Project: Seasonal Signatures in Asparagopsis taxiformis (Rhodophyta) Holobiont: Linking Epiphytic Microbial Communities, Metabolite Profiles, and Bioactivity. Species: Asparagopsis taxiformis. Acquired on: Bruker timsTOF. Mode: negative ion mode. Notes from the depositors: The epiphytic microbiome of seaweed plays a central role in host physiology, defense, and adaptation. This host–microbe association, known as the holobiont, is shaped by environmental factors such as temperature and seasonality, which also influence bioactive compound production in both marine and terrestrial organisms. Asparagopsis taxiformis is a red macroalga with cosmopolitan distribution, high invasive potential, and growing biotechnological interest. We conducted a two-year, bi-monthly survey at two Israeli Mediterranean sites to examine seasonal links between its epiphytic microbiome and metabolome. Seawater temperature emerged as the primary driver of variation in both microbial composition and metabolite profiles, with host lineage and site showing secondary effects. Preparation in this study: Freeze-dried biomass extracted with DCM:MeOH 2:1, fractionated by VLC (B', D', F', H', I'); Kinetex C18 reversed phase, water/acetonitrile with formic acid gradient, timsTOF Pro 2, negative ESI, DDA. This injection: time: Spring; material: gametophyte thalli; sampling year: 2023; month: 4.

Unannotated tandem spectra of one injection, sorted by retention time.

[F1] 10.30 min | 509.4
#mass	I(rel)
126.9	999
509.3	999

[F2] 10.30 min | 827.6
#mass	I(rel)
126.9	248
236.1	61
255.2	814
256.2	140
281.3	999
283.3	99
491.3	70
491.3	301
492.3	70
517.3	125
755.6	224
756.6	90

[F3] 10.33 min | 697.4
#mass	I(rel)
236.1	238
312.3	60
347.1	56
367.4	999
368.4	66
401.1	71
621.4	228
622.4	98
638.4	56
652.6	65
652.6	71
653.4	62
654.4	71
695.3	66
697.4	879

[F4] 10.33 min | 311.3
#mass	I(rel)
311.3	999

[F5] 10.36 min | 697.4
#mass	I(rel)
221.1	52
236.1	179
238.2	71
255.2	51
367.4	999
368.4	137
621.4	134
621.4	56
652.6	60
653.6	42
677.5	53
695.4	42
697.4	896

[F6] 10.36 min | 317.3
#mass	I(rel)
162.0	171
317.3	999

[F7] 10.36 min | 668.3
#mass	I(rel)
312.3	666
339.3	754
620.5	999
621.5	683

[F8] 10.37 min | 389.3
#mass	I(rel)
329.3	999

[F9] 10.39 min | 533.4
#mass	I(rel)
126.9	27
473.4	999
474.4	430
475.4	72
475.4	55
533.4	57

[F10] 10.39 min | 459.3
#mass	I(rel)
459.3	999

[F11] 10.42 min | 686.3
#mass	I(rel)
210.1	92
312.3	141
313.3	122
313.3	139
641.6	999
642.6	114
642.6	116
642.6	94

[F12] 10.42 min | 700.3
#mass	I(rel)
126.9	52
218.8	55
312.3	689
313.3	126
367.4	259
368.4	206
369.4	63
436.3	56
476.3	137
477.3	52
480.1	63
516.3	144
641.6	999
642.5	52
642.6	318
652.6	121
653.6	110

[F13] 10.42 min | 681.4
#mass	I(rel)
126.9	836
282.3	110
312.3	102
505.8	102
637.4	95
681.4	999

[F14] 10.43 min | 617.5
#mass	I(rel)
283.3	356
284.3	178
363.2	999
364.2	314
531.4	985
532.4	788
601.5	863
602.5	436
617.5	657

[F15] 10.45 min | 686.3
#mass	I(rel)
126.9	429
312.3	605
313.3	160
641.6	999
642.6	312

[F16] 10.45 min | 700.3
#mass	I(rel)
126.9	49
133.3	46
305.0	52
312.3	699
313.3	46
323.3	45
367.4	119
368.4	303
403.1	52
456.3	113
476.3	101
496.3	65
516.3	103
641.6	999
642.6	358
642.6	71
643.6	49
655.4	43
698.4	69
700.4	119

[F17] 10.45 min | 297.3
#mass	I(rel)
221.1	213
297.3	999

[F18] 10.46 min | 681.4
#mass	I(rel)
126.9	999
312.3	118
312.3	176
313.3	137
544.1	160
571.7	104
637.4	106
681.4	699

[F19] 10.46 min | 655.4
#mass	I(rel)
126.9	227
313.3	99
655.4	999
655.4	128

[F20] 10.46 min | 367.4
#mass	I(rel)
367.4	999

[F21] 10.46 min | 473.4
#mass	I(rel)
219.1	114
473.4	999

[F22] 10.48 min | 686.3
#mass	I(rel)
126.9	118
312.3	199
312.3	368
496.3	136
641.6	999
642.6	468

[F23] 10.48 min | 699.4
#mass	I(rel)
126.9	68
216.8	39
312.3	640
313.3	175
317.1	39
325.0	66
349.1	88
367.4	633
368.4	174
416.3	40
457.3	42
476.3	67
496.3	98
516.3	118
540.3	47
641.6	422
667.4	41
668.4	65
699.4	999

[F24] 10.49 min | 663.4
#mass	I(rel)
322.0	69
363.2	236
364.2	219
531.4	296
532.4	79
601.5	416
602.5	236
617.5	932
618.5	525
619.4	999
619.5	172
620.4	232
621.4	111
663.4	154

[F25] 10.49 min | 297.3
#mass	I(rel)
221.1	182
297.3	999

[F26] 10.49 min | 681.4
#mass	I(rel)
126.9	875
312.3	211
637.4	150
681.4	999

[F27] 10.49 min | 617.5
#mass	I(rel)
222.0	88
245.1	97
283.3	118
363.2	999
364.2	244
531.4	701
532.4	360
601.5	653
602.5	289
603.5	102
617.5	170

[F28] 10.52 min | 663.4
#mass	I(rel)
363.2	618
364.2	230
365.2	82
531.4	545
532.4	245
569.7	80
601.5	530
602.5	312
603.4	112
617.5	999
618.5	715
619.4	620
619.5	146
620.4	110
621.4	172
663.4	90

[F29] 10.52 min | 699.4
#mass	I(rel)
236.1	48
312.3	317
313.3	23
349.1	33
367.4	107
368.4	41
403.1	29
405.0	24
436.3	52
456.3	36
476.3	58
496.3	37
517.3	24
540.3	33
641.6	356
642.6	29
650.4	42
652.6	44
668.4	37
697.4	32
697.4	35
699.4	999

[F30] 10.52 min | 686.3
#mass	I(rel)
253.2	181
297.3	171
312.3	342
641.6	999
642.6	327
642.6	231
